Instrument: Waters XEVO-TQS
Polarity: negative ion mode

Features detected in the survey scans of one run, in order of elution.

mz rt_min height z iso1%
374.573 5.86 4.3e6 - -
175.221 5.86 3.6e6 - -
374.445 5.86 3.6e6 - -
332.771 5.86 2.3e6 - -
174.453 5.86 2.2e6 - -
174.389 5.86 1.7e6 - -
332.899 5.86 1.6e6 - -
220.804 5.86 1.5e6 - -
255.054 5.86 1.5e6 - -
175.413 5.86 1.4e6 - -
375.597 5.86 1.2e6 - -
218.435 5.86 1.2e6 - -
221.316 5.86 1.1e6 - -
290.840 5.86 1.0e6 - -
119.265 5.86 8.7e5 - -
218.499 5.86 8.6e5 - -
375.661 5.86 7.6e5 - -
240.650 5.86 5.1e5 - -
236.553 5.86 4.9e5 - -
375.021 5.90 3.9e6 - -
174.581 5.90 3.2e6 - -
218.307 5.90 2.8e6 - -
218.627 5.90 1.7e6 - -
218.563 5.90 1.5e6 - -
375.853 5.90 1.3e6 - -
202.686 5.90 1.1e6 - -
218.819 5.90 9.1e5 - -
132.902 5.90 8.0e5 - -
217.667 5.95 2.7e6 - -
220.932 5.95 2.6e6 - -
332.963 5.95 1.6e6 - -
220.676 5.95 1.4e6 - -
332.707 5.95 1.2e6 - -
290.584 5.95 1.1e6 - -
255.118 5.95 1.0e6 - -
234.824 5.95 7.8e5 - -
155.310 5.95 7.7e5 - -
254.862 5.95 7.0e5 - -
216.322 5.95 6.6e5 - -
94.616 5.99 3.5e6 - -
